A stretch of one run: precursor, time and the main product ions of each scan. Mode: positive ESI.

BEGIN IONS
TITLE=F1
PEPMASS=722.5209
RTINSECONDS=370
135.0826 60
175.0848 64
207.0984 77
236.1280 63
280.1231 60
291.2401 64
335.2638 60
353.2314 68
386.2665 78
386.3056 100
389.2019 60
434.9355 62
467.3332 64
473.2334 62
495.3553 66
658.7417 71
681.3425 62
707.5501 62
END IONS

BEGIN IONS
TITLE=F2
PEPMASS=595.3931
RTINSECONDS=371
229.0407 70
247.0600 71
303.1635 73
316.1915 79
317.8646 77
325.1877 70
438.1833 70
444.2494 86
461.1024 80
461.9576 71
469.2396 94
479.2751 73
482.2426 73
508.2534 70
510.2880 70
527.2370 82
534.5607 71
561.4280 100
END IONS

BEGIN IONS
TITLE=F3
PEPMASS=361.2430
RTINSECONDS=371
110.1136 5
110.1387 5
143.0691 5
144.0492 5
151.1211 5
183.1175 5
191.0939 5
191.1434 5
219.0698 6
235.1319 5
239.7382 5
245.1158 5
293.2036 7
301.1375 26
323.2534 5
342.8902 6
358.3442 5
359.2173 100
END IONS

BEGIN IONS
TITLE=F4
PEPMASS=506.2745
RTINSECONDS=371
252.9952 62
270.0845 59
289.1891 100
293.1082 59
301.1462 62
314.2023 72
337.1649 62
342.1535 58
351.8895 70
365.1581 59
373.1502 79
379.7303 59
442.2084 66
446.2692 66
502.6641 76
504.2357 58
504.2768 60
504.3398 75
END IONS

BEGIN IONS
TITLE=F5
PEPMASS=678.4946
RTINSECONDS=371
133.0835 85
149.0968 61
165.0871 56
198.0901 59
207.1841 56
248.1967 56
263.0623 51
289.0639 56
289.1079 71
291.2267 83
359.2226 67
361.2382 100
368.2185 59
377.2908 58
401.1858 53
499.3630 66
629.7109 54
662.4553 95
END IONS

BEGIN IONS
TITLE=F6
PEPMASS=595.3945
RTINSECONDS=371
109.0677 71
146.0652 60
182.0445 63
280.1295 66
285.2393 63
293.8822 62
301.1415 100
315.1945 62
434.3708 63
453.1658 64
488.2575 68
506.3253 60
510.2712 60
520.3402 62
592.1990 62
592.9160 66
593.2553 58
593.3289 66
END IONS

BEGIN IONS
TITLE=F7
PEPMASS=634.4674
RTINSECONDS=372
133.0844 46
135.0802 48
245.1385 63
247.2069 40
275.2013 54
279.1510 42
285.2386 100
303.1875 50
313.2840 39
361.2326 84
419.1096 41
430.7778 59
455.3334 61
475.3119 69
479.7193 40
558.5592 47
617.4230 89
618.4379 43
END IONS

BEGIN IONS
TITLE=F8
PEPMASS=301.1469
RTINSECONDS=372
123.1226 64
133.9789 62
144.1422 62
145.0685 71
147.1084 68
151.0573 94
171.1095 62
187.1115 57
204.0361 81
204.1896 64
217.1531 61
223.1074 78
245.1144 64
258.2786 82
259.2808 100
281.0394 62
295.1627 74
299.3106 60
END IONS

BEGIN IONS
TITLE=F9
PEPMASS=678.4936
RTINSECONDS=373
91.0523 59
132.0805 51
133.0890 100
247.2025 71
247.2285 60
291.2314 83
299.1185 55
307.1473 57
333.1945 57
353.2083 51
372.8307 50
395.2239 50
420.2303 58
661.4543 96
662.4618 83
664.4947 52
676.3318 54
676.4302 52
END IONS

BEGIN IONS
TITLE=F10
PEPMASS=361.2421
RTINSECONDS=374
226.9459 4
301.1386 6
359.2189 100
END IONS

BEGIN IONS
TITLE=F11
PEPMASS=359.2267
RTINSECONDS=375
115.0378 38
149.0971 43
161.1319 39
191.0692 41
193.1214 53
207.0723 40
239.1819 53
257.1106 55
257.1857 61
275.1968 100
277.2122 42
301.1433 79
303.2301 70
304.2334 41
315.1888 55
321.1977 50
323.2433 39
357.1981 61
END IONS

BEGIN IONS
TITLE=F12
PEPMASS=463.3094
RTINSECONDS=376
132.9764 63
161.9946 59
164.0989 62
177.1077 52
183.9950 100
198.0956 56
203.0140 51
255.9477 49
279.2174 80
300.0901 63
322.6726 51
326.8079 53
381.9362 56
421.2226 62
438.8412 52
460.3413 70
460.8368 59
461.4045 56
END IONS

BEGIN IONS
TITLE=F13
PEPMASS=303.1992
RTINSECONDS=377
135.0848 33
140.8920 26
143.0810 25
145.0662 23
145.8608 22
152.0473 26
154.0689 26
164.1040 22
189.1564 26
212.0829 33
234.2811 26
239.0945 31
255.1683 29
263.1591 27
282.1184 25
284.2250 26
301.1347 100
301.1778 55
END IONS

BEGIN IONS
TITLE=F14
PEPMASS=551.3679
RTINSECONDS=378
142.0615 29
171.0639 30
186.0907 31
190.1788 32
199.0955 59
214.9213 39
261.0550 31
293.1695 32
301.1290 33
331.1762 30
425.2241 50
427.2160 37
441.3174 31
459.2064 29
463.2542 31
465.2441 100
528.8922 30
530.6193 30
END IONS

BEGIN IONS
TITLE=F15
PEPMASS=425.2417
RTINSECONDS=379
95.0863 19
169.1031 17
172.0652 18
173.0548 17
240.0958 17
244.1124 23
301.9066 17
303.1389 21
333.1750 17
345.2381 18
346.2448 24
359.2113 32
365.2874 18
385.1792 21
394.2512 100
395.2488 26
396.2555 21
413.2101 18
END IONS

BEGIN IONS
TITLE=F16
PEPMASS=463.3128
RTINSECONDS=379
134.0989 88
149.0947 80
183.9985 83
186.0840 71
215.0117 100
219.0934 76
228.1407 86
235.1196 85
260.1907 83
266.0957 85
271.0797 85
279.1909 73
283.1791 71
314.8305 80
347.1193 73
374.1851 76
460.2092 92
461.3243 90
END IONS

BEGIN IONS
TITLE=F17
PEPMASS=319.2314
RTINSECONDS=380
113.0972 13
115.9491 13
149.1272 22
159.1172 15
180.1508 13
188.1258 13
189.1263 13
197.0438 16
198.7686 13
227.1288 14
239.0853 14
249.1728 13
261.1451 13
275.1620 19
285.2561 14
297.8671 13
303.2284 17
317.2068 100
END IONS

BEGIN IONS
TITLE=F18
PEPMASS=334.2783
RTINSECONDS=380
93.0716 44
109.0633 77
127.0761 38
151.1125 41
156.1287 36
165.0564 35
165.0948 41
167.1110 41
177.1247 40
192.1132 41
193.1159 39
212.1438 39
227.1828 47
233.1111 41
245.2238 41
291.1657 35
319.2267 100
332.3379 74
END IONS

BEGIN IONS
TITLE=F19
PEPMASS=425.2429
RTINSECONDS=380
123.0388 17
147.0434 17
159.0268 17
170.0725 28
188.0804 23
189.0825 19
217.2296 19
222.9072 17
270.1237 20
313.1624 17
313.2081 18
341.2006 22
345.2379 27
353.1948 17
359.2131 34
394.2484 100
395.2539 25
412.2195 18
END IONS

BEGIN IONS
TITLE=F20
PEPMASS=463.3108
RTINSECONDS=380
107.0917 46
143.0225 45
171.0593 61
179.0018 61
180.0066 47
196.9796 46
219.0938 81
246.9628 43
261.1386 52
341.1969 44
377.1932 59
384.9490 49
392.1913 44
401.1618 58
426.9281 44
432.6635 50
460.3976 100
461.3976 54
END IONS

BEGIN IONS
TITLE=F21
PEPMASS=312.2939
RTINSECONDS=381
95.0882 6
96.0826 5
105.0643 7
113.0950 5
140.1064 6
142.1232 7
151.1137 6
155.1132 7
166.1629 5
182.0257 6
266.1801 6
267.1901 7
275.2045 6
280.2614 100
281.0830 7
281.2635 18
293.2001 5
312.2896 6
END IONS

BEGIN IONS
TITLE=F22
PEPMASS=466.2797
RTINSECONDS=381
134.0952 23
135.0940 14
150.9864 13
171.0575 13
200.0951 13
208.9891 21
219.0935 35
221.0905 13
269.1267 18
281.8208 13
313.0776 14
322.2151 14
377.1958 38
429.3369 13
441.3254 13
463.2996 100
463.7679 16
464.3013 85
END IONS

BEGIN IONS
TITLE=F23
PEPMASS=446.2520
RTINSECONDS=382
105.0683 49
107.0863 48
139.1139 60
193.0522 46
195.1318 53
208.1620 46
217.1356 62
251.8787 54
309.1283 71
327.1822 42
335.1831 45
359.1846 53
393.2837 46
412.2434 46
426.2672 54
427.2791 72
428.2801 73
444.2787 100
END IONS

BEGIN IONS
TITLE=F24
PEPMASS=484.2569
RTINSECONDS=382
121.0664 11
133.0834 16
136.0743 16
137.0605 11
147.0419 12
177.1114 11
183.0230 16
185.0238 11
190.1704 11
227.2126 13
246.0527 18
248.0494 16
359.2056 16
452.2184 100
453.2173 29
454.2075 18
481.2638 11
482.2620 22
END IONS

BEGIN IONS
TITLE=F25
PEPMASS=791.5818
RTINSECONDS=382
133.0843 75
172.0847 68
173.0914 61
221.1218 63
243.9350 67
285.2404 77
321.1941 64
333.2038 63
373.1729 75
470.3621 61
508.2248 76
515.3171 63
527.3002 60
531.3572 59
541.8552 60
607.4113 85
627.7990 63
789.5405 100
END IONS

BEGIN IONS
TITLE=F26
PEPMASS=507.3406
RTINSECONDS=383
142.0607 45
171.0628 51
188.0631 49
215.1110 48
221.0894 52
227.1198 51
243.1220 72
249.0441 51
342.1535 59
377.1362 56
382.1815 81
416.2744 44
450.6653 48
456.1577 53
463.2415 48
504.2584 46
505.2780 70
505.3316 100
END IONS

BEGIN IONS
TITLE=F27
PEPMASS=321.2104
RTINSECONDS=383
95.0475 21
105.0695 19
133.1028 19
135.1196 18
151.1089 18
159.0695 18
194.1213 25
226.0203 18
227.1768 19
244.1684 24
247.2032 35
248.0902 25
283.1993 17
291.0673 18
307.1058 20
319.0525 93
319.1635 27
319.2230 100
END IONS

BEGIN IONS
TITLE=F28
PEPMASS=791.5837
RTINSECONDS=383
129.9869 60
161.0992 76
244.0004 65
286.2401 100
313.2716 56
359.2227 69
436.2935 83
442.3508 59
481.3161 76
500.0259 63
506.2537 82
520.2449 58
591.4280 87
609.4344 64
614.3479 58
733.3784 64
773.3245 60
789.5516 76
END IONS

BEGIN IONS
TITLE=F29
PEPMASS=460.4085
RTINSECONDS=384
134.0938 51
179.0013 26
219.0966 100
220.0973 55
242.9721 81
244.9664 54
315.1781 37
337.1669 36
348.2178 25
361.2361 26
383.8759 26
384.6875 28
387.7619 25
391.2539 29
419.1771 33
441.3271 59
442.3213 43
445.1473 25
END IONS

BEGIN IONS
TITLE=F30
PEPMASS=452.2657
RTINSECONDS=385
112.0751 5
125.1273 5
145.0112 5
171.0474 6
203.0114 5
218.0578 5
293.2140 5
343.6870 5
371.1654 4
374.2354 5
379.1916 5
424.2570 5
425.2727 6
433.2063 6
434.3048 5
435.1763 4
449.2425 100
450.2478 29
END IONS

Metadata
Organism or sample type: Cyanobacteria
MS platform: maXis
Preparation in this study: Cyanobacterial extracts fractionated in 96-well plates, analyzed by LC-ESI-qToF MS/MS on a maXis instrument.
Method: LC-ESI-qToF MS/MS, maXis
Dataset: Cyanobacteria
